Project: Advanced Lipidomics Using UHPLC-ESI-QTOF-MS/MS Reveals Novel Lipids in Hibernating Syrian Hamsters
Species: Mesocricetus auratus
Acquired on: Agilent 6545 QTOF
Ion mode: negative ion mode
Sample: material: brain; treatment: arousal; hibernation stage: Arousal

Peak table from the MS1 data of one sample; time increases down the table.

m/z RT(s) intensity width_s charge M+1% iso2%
1477.078 675 1.8e3 7 - - -
960.634 675 1.4e3 8 - - -
341.269 675 1.3e3 29 - - -
710.565 675 9.0e2 33 - - -
544.301 675 8.2e2 9 - - -
1102.852 675 8.2e2 3 1 105 -
1080.554 675 7.9e2 3 - - -
835.542 675 2.5e3 9 1 34 -
866.506 675 1.1e3 10 1 62 -
1056.559 675 7.9e2 9 - - -
1054.555 676 3.5e3 12 - - -
916.552 676 2.7e3 10 1 40 -
811.526 676 2.5e3 10 1 41 -
1548.178 676 1.8e3 4 1 121 52
1522.162 676 1.4e3 4 1 86 -
1478.090 676 3.0e3 6 1 87 41
1454.093 676 2.4e3 6 1 94 59
1476.075 676 2.2e3 6 - - -
566.283 676 2.0e3 12 - - -
893.526 676 1.1e3 11 - - -
703.548 676 9.2e2 4 - - -
868.618 676 8.4e2 3 - - -
890.727 677 5.5e3 6 1 66 27
1292.085 677 5.4e3 5 1 82 35
158.974 677 4.9e3 7 - - -
892.555 677 2.7e3 10 - - -
1500.075 677 2.4e3 5 1 90 68
824.522 677 1.5e3 10 1 51 -
998.554 677 1.4e3 11 - - -
848.532 677 1.2e3 10 1 58 -
786.503 677 8.4e2 9 - - -
870.758 677 4.9e3 6 1 56 -
876.711 677 4.5e3 6 1 65 20
884.774 677 1.8e3 6 1 73 -
862.695 677 1.4e3 6 1 71 -
1079.558 677 1.3e3 7 1 58 -
568.298 677 1.2e3 8 - - -
609.547 677 9.3e2 8 - - -
930.539 677 9.3e2 9 - - -
1524.074 677 8.6e2 4 - - -
954.507 677 8.4e2 5 - - -
710.323 677 8.3e2 5 - - -
584.541 678 3.8e3 6 1 37 -
904.742 678 3.8e3 6 1 63 27
1316.086 678 2.5e3 5 1 80 47
1150.083 678 1.5e3 4 1 74 -
663.569 678 1.4e3 8 - - -
644.505 678 1.1e3 5 - - -
732.303 678 9.0e2 7 - - -
525.467 678 3.3e3 7 1 40 -
654.566 678 2.2e3 7 - - -
846.790 678 1.3e3 7 1 62 -
628.320 678 1.1e3 8 - - -
632.543 678 1.0e3 5 - - -
638.570 678 1.0e3 7 - - -
668.544 678 1.0e3 8 - - -
996.552 679 4.4e3 7 1 54 -
592.528 679 2.3e3 7 - - -
650.301 679 1.7e3 8 - - -
664.516 679 1.3e3 7 - - -
906.533 679 1.2e3 10 - - -
940.547 679 1.0e3 3 - - -
908.645 679 9.9e2 10 - - -
605.518 679 9.7e2 5 - - -
607.541 679 9.3e2 7 - - -
694.496 679 8.3e2 6 - - -
664.567 679 5.9e3 8 1 39 13
648.567 679 4.5e3 6 - - -
1078.554 679 2.0e3 8 - - -
696.576 679 1.8e3 7 1 49 -
684.523 679 1.5e3 6 - - -
780.557 679 1.0e3 6 - - -
1160.556 679 7.7e2 7 - - -
130.943 680 3.3e3 7 - - -
646.503 680 2.4e3 7 1 51 60
638.536 680 1.3e3 7 - - -
1136.557 680 1.3e3 12 - - -
666.511 680 1.2e3 8 - - -
656.548 680 1.0e3 8 - - -
655.569 680 1.0e3 7 - - -
126.057 680 2.2e3 25 - - -
640.551 680 1.2e3 10 - - -
692.598 680 1.2e3 7 - - -
593.530 680 1.1e3 7 - - -
608.558 680 9.7e2 6 - - -
802.638 680 8.7e2 6 - - -
635.505 681 1.3e3 7 - - -
803.642 681 9.2e2 6 - - -
183.005 681 8.7e2 13 - - -
921.633 681 8.1e2 6 - - -
981.649 682 5.0e3 5 1 54 22
1145.654 682 1.0e3 5 1 73 -
1022.559 682 8.1e2 10 - - -
794.570 682 3.1e3 6 - - -
651.476 682 3.0e3 7 1 46 41
1063.652 682 2.0e3 5 1 60 -
859.562 682 1.6e3 10 - - -
149.978 682 9.4e2 13 - - -
764.558 683 2.4e3 6 - - -
940.562 683 1.5e3 6 1 64 -
447.269 683 7.9e2 11 - - -
653.553 683 1.4e3 8 - - -
757.499 683 1.1e3 5 - - -
843.657 684 3.6e3 6 1 59 -
925.659 684 1.2e3 6 1 60 -
860.569 684 1.1e3 14 - - -
1006.594 684 7.7e2 3 - - -
1066.615 684 5.5e3 5 1 65 21
861.483 684 1.5e3 6 1 57 -
976.636 684 1.4e3 4 1 58 -
798.564 684 9.5e2 8 - - -
924.591 684 8.7e2 5 1 62 -
1148.618 685 2.5e3 6 1 63 25
943.487 685 9.8e2 4 - - -
1230.619 685 9.6e2 5 - - -
879.567 685 8.3e2 6 - - -
172.956 685 7.9e2 7 - - -
180.974 685 1.7e3 34 - - -
905.603 685 1.4e3 4 - - -
393.317 685 1.2e3 26 - - -
1060.644 685 1.1e3 5 - - -
253.216 685 1.0e3 57 - - -
960.569 685 8.6e2 5 1 56 -
918.580 685 7.7e2 9 - - -
482.298 686 1.5e3 9 - - -
910.626 686 1.4e3 5 1 66 -
593.020 686 1.2e3 12 - - -
724.580 686 1.1e3 17 - - -
515.446 686 1.1e3 5 - - -
176.948 686 1.0e3 8 - - -
110.992 686 9.5e2 24 - - -
174.953 686 8.7e2 15 - - -
845.663 686 8.0e2 5 - - -
667.598 686 4.6e3 7 1 38 -
978.642 686 2.8e3 7 1 62 -
964.669 687 4.3e3 5 1 60 18
936.638 687 2.4e3 5 1 49 -
1046.672 687 1.5e3 4 1 55 -
157.122 687 1.2e3 20 - - -
145.049 687 8.6e2 9 - - -
885.641 687 5.4e3 5 1 62 22
908.659 687 1.7e3 3 1 50 -
888.653 687 1.1e3 5 - - -
213.185 687 1.0e3 42 - - -
519.278 688 2.3e3 26 - - -
802.573 688 1.9e3 6 1 82 -
914.604 688 1.2e3 5 - - -
483.302 688 9.4e2 7 - - -
955.621 688 9.0e2 3 - - -
677.491 688 4.8e3 5 1 44 39
303.232 688 1.4e3 13 - - -
285.220 688 1.3e3 3 - - -
656.581 688 1.1e3 5 - - -
836.617 688 8.2e2 3 - - -
868.612 689 4.9e3 5 1 53 22
768.553 689 3.2e3 5 1 45 -
886.579 689 1.3e3 7 1 61 -
839.636 689 1.0e3 4 - - -
854.649 689 9.2e2 4 - - -
661.522 689 2.1e3 6 1 55 -
873.621 689 1.3e3 3 - - -
944.601 689 1.2e3 7 - - -
232.170 689 9.2e2 28 - - -
932.604 689 8.8e2 2 - - -
1216.621 689 8.6e2 7 - - -
920.642 689 8.5e2 8 - - -
381.245 689 8.3e2 41 - - -
525.466 690 2.3e3 4 1 41 -
866.650 690 1.3e3 4 1 50 -
773.583 690 1.2e3 4 - - -
1032.609 690 1.1e3 7 - - -
888.503 690 1.0e3 7 - - -
850.556 690 8.2e2 3 - - -
816.609 690 4.6e3 3 - - -
780.634 690 4.4e3 4 1 49 18
932.646 690 4.2e3 4 1 59 18
843.632 690 3.7e3 5 1 47 19
922.658 690 1.8e3 6 1 53 -
1070.639 690 1.6e3 4 1 66 -
800.541 690 1.4e3 5 1 48 -
1040.579 690 1.2e3 5 1 63 -
1026.604 690 1.1e3 6 - - -
205.159 690 9.2e2 8 - - -
221.153 690 8.6e2 21 - - -
1014.634 690 8.1e2 3 - - -
764.559 691 5.5e3 5 1 52 18
958.575 691 3.1e3 4 1 53 19
1634.229 691 1.5e3 5 1 115 69
405.285 691 1.0e3 28 - - -
1582.177 691 8.6e2 3 - - -
1695.245 691 8.5e2 2 - - -
778.611 691 8.1e2 5 - - -
850.601 691 1.9e3 6 - - -
887.499 691 1.7e3 9 - - -
950.606 691 1.6e3 8 1 52 -
783.514 692 1.9e3 7 1 49 -
868.001 692 9.5e2 46 - - -
871.620 692 8.6e2 9 - - -
878.637 692 5.2e3 4 1 46 -
822.580 692 4.2e3 5 1 53 45
738.596 692 1.8e3 13 - - -
986.584 692 1.6e3 7 - - -
683.525 692 1.0e3 6 1 62 -
1068.586 692 8.7e2 7 - - -
751.570 692 5.9e3 18 - - -
1174.633 692 3.4e3 8 1 66 -
788.556 692 1.7e3 4 1 56 -
969.503 692 1.1e3 8 - - -
1256.635 692 1.1e3 7 - - -
755.567 692 1.0e3 14 - - -
475.321 692 1.0e3 20 - - -
865.518 692 9.9e2 7 - - -
818.575 693 3.0e3 3 - - -
817.580 693 2.4e3 11 - - -
383.173 693 9.1e2 7 - - -
776.613 693 3.8e3 6 - - -
520.280 693 9.8e2 13 - - -
269.247 694 4.2e3 402 - - -
1036.642 694 3.5e3 6 1 60 30
730.559 694 9.3e2 3 - - -
418.325 694 8.2e2 18 - - -
854.632 694 5.4e3 4 1 56 -
816.576 694 4.6e3 18 - - -
1018.638 694 3.4e3 4 1 57 -
844.593 694 2.9e3 3 1 40 -
818.630 694 2.3e3 2 1 52 -
857.648 694 1.8e3 4 - - -
1056.901 694 1.7e3 4 1 67 -
1118.642 694 1.4e3 6 1 67 -
1100.641 694 1.3e3 4 1 62 -
951.676 694 9.4e2 3 - - -
996.657 695 5.3e3 4 1 58 24
904.581 695 4.1e3 8 1 55 34
936.635 695 2.9e3 4 1 53 29
900.691 695 2.1e3 4 1 54 -
713.535 695 1.8e3 3 - - -
1518.190 695 1.3e3 2 1 99 -
1064.837 695 1.1e3 3 1 67 -
689.556 695 1.1e3 12 - - -
1078.851 695 1.1e3 2 - - -
908.560 695 5.3e3 4 1 48 25
932.612 695 4.8e3 4 1 65 -
1050.821 695 1.3e3 4 - - -
1072.566 695 1.1e3 3 - - -
171.138 695 1.1e3 12 - - -
1142.631 695 8.5e2 2 - - -
1098.820 695 8.3e2 2 - - -
806.987 695 8.3e2 25 - - -
877.606 696 5.5e3 3 1 48 -
714.543 696 4.8e3 4 1 43 -
912.638 696 4.4e3 4 1 67 -
990.562 696 2.7e3 4 1 51 -
829.571 696 2.3e3 6 1 53 -
958.627 696 2.1e3 4 1 72 -
880.647 696 2.1e3 10 1 52 -
383.315 696 1.8e3 48 - - -
383.352 696 1.4e3 18 - - -
1044.653 696 1.3e3 3 - - -
940.669 696 4.8e3 4 1 54 23
865.575 696 2.0e3 17 - - -
369.300 696 2.0e3 47 - - -
1022.672 696 1.8e3 4 1 66 -
1054.643 696 1.7e3 3 1 58 -
797.560 696 1.4e3 7 - - -
796.558 696 1.2e3 3 - - -
883.663 696 1.2e3 3 - - -
962.650 696 1.1e3 4 - - -
102.964 696 9.6e2 8 - - -
355.284 696 8.6e2 17 - - -
460.329 697 4.5e3 30 1 22 -
566.550 697 3.6e3 3 1 43 -
884.662 697 2.9e3 5 1 57 -
898.673 697 1.1e3 2 - - -
411.382 697 9.3e2 10 - - -
165.040 697 5.7e3 3 - - -
602.527 697 5.6e3 4 1 42 36
934.576 697 5.0e3 5 1 56 -
240.060 697 3.6e3 2 - - -
737.592 697 3.4e3 13 - - -
858.563 697 3.2e3 4 1 42 -
681.539 697 3.0e3 9 - - -
948.672 697 2.5e3 4 1 52 -
297.046 697 2.4e3 5 - - -
1016.578 697 2.1e3 5 1 65 -
241.056 697 1.7e3 5 - - -
940.565 697 1.4e3 3 - - -
966.632 697 1.4e3 3 1 87 -
998.568 697 1.3e3 15 - - -
906.677 697 1.1e3 2 - - -
947.579 697 1.1e3 17 - - -
864.571 698 3.8e3 17 - - -
149.009 698 2.6e3 2 - - -
948.634 698 1.8e3 3 - - -
853.634 698 1.7e3 5 - - -
1264.297 698 1.4e3 2 1 125 -
825.610 698 1.3e3 4 - - -
696.547 698 1.1e3 4 - - -
938.601 698 1.1e3 3 - - -
803.576 698 1.0e3 2 - - -
920.558 698 9.3e2 19 - - -
898.624 698 5.1e3 4 1 50 20
916.569 698 2.9e3 8 1 65 32
944.610 698 2.7e3 4 1 56 -
1008.656 698 2.5e3 4 1 53 -
1056.653 698 2.3e3 4 1 68 -
1030.641 698 1.7e3 3 1 61 -
938.706 698 1.3e3 3 - - -
903.617 698 1.3e3 4 - - -
1098.580 698 1.2e3 3 - - -
850.822 698 1.2e3 3 - - -
398.334 698 8.9e2 28 - - -
1180.646 698 8.7e2 2 - - -
551.483 699 5.9e3 4 1 42 -
896.659 699 4.2e3 2 1 54 -
1034.673 699 3.4e3 3 1 60 -
970.629 699 3.2e3 3 1 61 -
519.349 699 2.3e3 24 - - -
892.572 699 1.5e3 2 - - -
895.656 699 1.2e3 3 - - -
185.081 699 1.0e3 46 - - -
440.382 699 1.0e3 18 - - -
1094.917 699 9.5e2 2 - - -
1138.656 699 9.1e2 2 - - -
855.580 699 2.4e3 4 1 52 -
912.647 699 2.2e3 5 - - -
852.632 699 1.7e3 3 - - -
394.316 699 1.3e3 16 - - -
341.269 699 8.3e2 4 - - -
702.603 700 5.7e3 5 1 56 -
794.570 700 2.9e3 3 - - -
934.664 700 2.7e3 6 1 59 -
946.576 700 2.1e3 16 - - -
764.559 700 1.9e3 4 1 62 -
1072.655 700 1.9e3 3 - - -
879.651 700 1.4e3 3 - - -
1094.637 700 1.2e3 2 - - -
661.526 700 8.3e2 5 - - -
482.298 700 3.3e3 14 1 47 -
639.519 700 2.2e3 5 - - -
253.082 700 1.1e3 60 - - -
242.176 700 1.0e3 52 - - -
353.204 700 9.8e2 4 - - -
520.281 700 8.2e2 2 - - -
602.343 700 8.1e2 7 - - -
670.598 701 5.3e3 4 1 45 -
395.313 701 5.3e3 16 - - -
901.662 701 3.6e3 5 1 64 -
397.331 701 3.3e3 45 - - -
708.614 701 1.9e3 4 - - -
724.577 701 1.9e3 8 - - -
983.665 701 1.7e3 5 1 62 -
653.496 701 1.5e3 10 - - -
706.576 701 1.0e3 4 - - -
421.202 701 1.0e3 14 - - -
1065.667 701 8.6e2 3 - - -
489.251 701 1.3e3 16 - - -
876.570 701 1.3e3 4 - - -
806.987 701 9.6e2 14 - - -
240.968 701 8.8e2 7 - - -
860.638 702 5.9e3 5 - - -
285.270 702 4.7e3 50 - - -
884.685 702 4.4e3 4 1 58 -
827.624 702 4.4e3 4 1 51 -
916.618 702 4.2e3 3 1 52 23
887.656 702 4.1e3 4 1 52 -
888.590 702 2.6e3 5 1 58 -
838.555 702 2.3e3 17 - - -
830.598 702 2.3e3 3 1 52 -
673.572 702 2.1e3 5 1 56 -
158.974 702 1.9e3 14 - - -
966.686 702 1.8e3 3 - - -
836.555 702 1.4e3 2 - - -
841.652 702 1.3e3 2 - - -
938.654 702 1.3e3 3 - - -
485.259 702 1.2e3 21 - - -
738.534 702 9.7e2 2 - - -
798.563 702 8.6e2 3 - - -
863.683 702 4.1e3 4 1 49 -
578.550 702 3.4e3 3 1 40 -
889.694 702 1.8e3 3 1 65 -
429.013 702 1.8e3 12 - - -
396.315 702 1.4e3 15 - - -
945.687 702 1.4e3 3 - - -
919.626 702 1.1e3 3 - - -
345.014 702 9.6e2 7 - - -
387.025 703 5.9e3 13 - - -
782.650 703 3.4e3 3 1 54 -
652.587 703 3.3e3 6 1 59 -
983.017 703 3.0e3 7 - - -
297.279 703 2.0e3 45 - - -
1002.646 703 1.9e3 3 1 64 -
403.263 703 1.6e3 20 - - -
501.270 703 1.5e3 29 - - -
844.603 703 1.4e3 2 - - -
675.022 703 1.4e3 12 - - -
143.990 703 1.3e3 8 - - -
646.549 703 1.2e3 4 - - -
725.566 703 1.1e3 5 - - -
717.010 703 8.7e2 5 - - -
918.669 703 4.3e3 2 1 53 -
